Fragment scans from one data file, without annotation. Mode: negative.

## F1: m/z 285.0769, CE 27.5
peak_list = [(65.0019,4),(77.0383,11),(79.0176,29),(93.0334,12),(97.0282,8),(119.0491,81),(120.0524,2),(121.0284,30),(137.0232,3),(145.0285,2),(165.0184,64),(166.0213,2),(179.0342,6),(183.0290,5),(187.0392,2),(191.0341,8),(211.1337,3),(285.0764,100)]

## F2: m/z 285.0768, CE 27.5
peak_list = [(59.0125,6),(93.0334,16),(107.0491,15),(119.0492,3),(135.0441,68),(136.0473,3),(147.0440,2),(165.0549,100),(166.0582,3),(285.0769,9)]

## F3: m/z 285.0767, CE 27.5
peak_list = [(65.0020,4),(77.0383,10),(79.0176,27),(93.0333,10),(97.0282,7),(119.0491,77),(120.0524,3),(121.0284,30),(137.0236,2),(145.0285,2),(165.0183,65),(166.0228,2),(179.0341,5),(183.0287,4),(187.0390,2),(191.0343,8),(285.0764,100)]

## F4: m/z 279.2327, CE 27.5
peak_list = [(59.0123,1),(279.2326,100)]

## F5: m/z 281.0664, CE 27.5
peak_list = [(59.0125,4),(75.0074,8),(89.0231,2),(119.0491,66),(120.0526,2),(135.0288,28),(163.0391,100),(164.0426,3)]

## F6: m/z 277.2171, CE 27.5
peak_list = [(59.0125,7),(71.0123,1),(113.0598,1),(152.9167,1),(194.9272,1),(205.1586,2),(233.1906,1),(233.2266,1),(277.2169,100)]

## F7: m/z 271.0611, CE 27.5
peak_list = [(57.0332,15),(72.9917,3),(81.0332,3),(83.0126,4),(109.0282,8),(111.0075,2),(123.0441,6),(125.0232,100),(126.0267,2),(145.0284,27),(146.0363,5),(149.0232,4),(159.0441,16),(161.0597,9),(181.0494,3),(183.0441,4),(185.0599,8),(187.0393,8),(201.0551,4),(203.0706,6),(209.0604,3),(225.0547,2),(227.0707,6),(229.0501,2),(253.0509,9),(271.0616,47)]

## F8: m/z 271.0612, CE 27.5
peak_list = [(57.0332,14),(72.9918,5),(81.0336,4),(83.0129,3),(108.0207,2),(109.0284,11),(123.0437,7),(125.0233,100),(126.0272,3),(145.0286,23),(146.0369,4),(148.0763,3),(149.0237,6),(159.0442,11),(161.0247,2),(161.0597,11),(181.0500,4),(183.0453,4),(185.0598,7),(187.0388,8),(201.0563,2),(203.0703,5),(227.0704,4),(253.0521,6),(271.0626,36)]

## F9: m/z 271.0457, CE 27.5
peak_list = [(51.0332,2),(59.0123,4),(72.9918,48),(87.0075,3),(99.0069,2),(109.0283,68),(121.0283,6),(122.0362,6),(123.0441,100),(124.0472,3),(135.0442,7),(141.0103,2),(145.0289,4),(147.0439,3),(149.0230,3),(151.0388,8),(159.0328,2),(163.0396,4),(177.1833,2),(181.0494,8),(191.0342,5),(214.8006,2),(271.0457,14)]

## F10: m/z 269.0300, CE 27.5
peak_list = [(59.0125,9),(65.0382,5),(71.0125,7),(72.9917,6),(81.0332,8),(93.0334,7),(103.0024,40),(108.0205,2),(109.0283,100),(110.0319,3),(117.0334,2),(121.0285,17),(123.0439,3),(145.0284,6),(146.9922,3),(163.0386,10),(181.0497,4),(269.0302,2)]

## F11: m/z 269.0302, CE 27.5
peak_list = [(59.0125,13),(65.0383,4),(71.0126,6),(72.9918,4),(81.0333,7),(93.0333,9),(95.0126,3),(103.0025,29),(109.0283,100),(110.0319,2),(117.0336,4),(121.0284,19),(123.0076,11),(123.0442,8),(124.0158,10),(125.0234,5),(135.0436,3),(137.0235,4),(145.0286,4),(151.0396,3),(163.0392,9),(181.0499,10),(197.0445,4),(269.0290,6)]

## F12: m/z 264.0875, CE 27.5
peak_list = [(70.0285,22),(71.0126,5),(91.0543,3),(96.9919,5),(114.0185,100),(117.0334,8),(129.0188,3),(134.0602,26),(144.0808,2),(146.0450,4),(153.0879,2),(160.0756,4),(188.0711,4),(232.0613,12)]

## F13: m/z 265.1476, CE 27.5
peak_list = [(96.9588,100),(265.1477,76)]

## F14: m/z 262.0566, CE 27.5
peak_list = [(57.0333,5),(59.0125,4),(69.0332,8),(70.0285,7),(71.0125,10),(72.9918,4),(73.0281,4),(78.9576,6),(85.0282,48),(87.0073,11),(87.0440,7),(94.0284,4),(96.0078,4),(96.0442,100),(97.0282,9),(97.8526,4),(98.0242,4),(99.0072,8),(111.0073,4),(112.0392,5),(115.0386,5),(128.0342,8),(129.0183,15),(142.0135,26),(158.0451,18),(172.0240,5),(202.0346,4),(262.0568,6)]

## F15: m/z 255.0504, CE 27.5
peak_list = [(58.0047,2),(71.0787,2),(72.9918,28),(93.0331,9),(107.0490,25),(119.0488,9),(121.0283,3),(131.0492,4),(133.0284,8),(135.0443,4),(147.0442,13),(149.0595,8),(165.0547,99),(166.0580,6),(175.0393,3),(179.0340,21),(181.0499,5),(193.0499,18),(219.0297,3),(237.0400,9),(255.0507,100)]

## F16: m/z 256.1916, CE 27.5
peak_list = [(74.0235,100),(212.2013,4),(256.1917,39)]

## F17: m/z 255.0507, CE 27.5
peak_list = [(69.9545,4),(72.9918,25),(93.0333,4),(107.0490,7),(133.0283,3),(147.0444,2),(149.0598,8),(163.0395,2),(165.0548,94),(166.0582,4),(175.0388,2),(179.0341,30),(193.0499,26),(209.0447,3),(211.0605,2),(255.0506,100)]

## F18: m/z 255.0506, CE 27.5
peak_list = [(72.9918,26),(93.0333,4),(99.0073,2),(107.0490,6),(133.0284,3),(149.0598,7),(163.0391,2),(165.0549,97),(166.0579,4),(175.0390,3),(179.0341,30),(193.0500,28),(194.0533,2),(255.0507,100)]

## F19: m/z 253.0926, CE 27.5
peak_list = [(59.0125,100),(71.0509,2),(71.0543,2),(73.0282,2),(101.0232,5),(161.0447,8),(193.0711,31),(253.0928,3)]

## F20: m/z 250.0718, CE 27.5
peak_list = [(71.0125,7),(88.0391,83),(114.0185,6),(115.0025,16),(132.0292,100),(135.0442,4),(206.0812,2),(235.0839,2),(250.0717,18)]

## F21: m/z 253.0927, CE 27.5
peak_list = [(59.0125,100),(71.0126,4),(72.9917,3),(73.0280,2),(85.0281,3),(87.0073,3),(93.0333,10),(97.0281,2),(101.0228,2),(161.0439,5),(163.0384,2),(191.0346,4),(193.0710,9)]

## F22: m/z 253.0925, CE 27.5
peak_list = [(59.0125,100),(142.9162,4),(193.0709,16),(232.2209,5)]

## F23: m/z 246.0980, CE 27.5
peak_list = [(71.0124,26),(71.0486,3),(74.0234,100),(75.0076,4),(88.0391,77),(115.0026,43),(130.0863,81),(131.0703,69),(174.0322,3),(175.0400,4),(202.1077,75),(214.8186,3),(228.0886,5),(246.0980,100)]

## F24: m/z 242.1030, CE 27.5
peak_list = [(59.0124,2),(71.0125,8),(88.0391,100),(89.0426,2),(114.0185,7),(115.0025,14),(126.0913,2),(127.0752,11),(132.0292,65),(198.1126,3),(199.0397,9),(242.1029,26)]

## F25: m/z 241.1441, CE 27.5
peak_list = [(57.0332,2),(59.0123,2),(60.9918,13),(69.0334,1),(75.0745,1),(83.0491,10),(95.0492,1),(97.0646,1),(109.0644,2),(137.0959,3),(151.1121,5),(153.1275,38),(154.1308,2),(169.0125,2),(171.1382,8),(197.1177,31),(198.1207,2),(199.0971,2),(241.1441,100)]

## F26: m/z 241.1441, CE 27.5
peak_list = [(59.0124,2),(70.0101,4),(83.0488,4),(97.0647,11),(111.0805,9),(163.1118,4),(165.1275,100),(166.1308,8),(184.0010,6),(197.1540,17),(209.1180,7),(241.1455,4)]

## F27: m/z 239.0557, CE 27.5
peak_list = [(58.0046,8),(59.0125,5),(72.9918,100),(91.0540,72),(92.0577,5),(115.0539,13),(117.0335,26),(131.0493,12),(133.0648,8),(135.0437,3),(147.0441,4),(149.0598,62),(150.0638,3),(163.0395,15),(177.0546,17),(239.0559,37)]

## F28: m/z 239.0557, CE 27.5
peak_list = [(58.0047,3),(59.0126,3),(72.9918,62),(91.0540,32),(115.0540,6),(117.0334,16),(131.0491,10),(133.0647,10),(135.0441,3),(147.0441,3),(149.0598,100),(150.0632,7),(163.0391,26),(177.0548,23),(239.0556,25)]

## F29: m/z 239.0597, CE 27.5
peak_list = [(59.0125,7),(72.9918,5),(74.9894,9),(91.0208,11),(91.0541,2),(93.0001,7),(149.0087,5),(149.0600,8),(163.0392,2),(179.0552,6),(206.9963,3),(223.0278,100),(224.0282,12)]

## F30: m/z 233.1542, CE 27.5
peak_list = [(59.0125,3),(233.1541,100)]

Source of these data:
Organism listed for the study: Cheniella glauca
Acquired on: Q Exactive
Title: Reference metabolome of Cheniella glauca, several tissues, redundant spectra removed
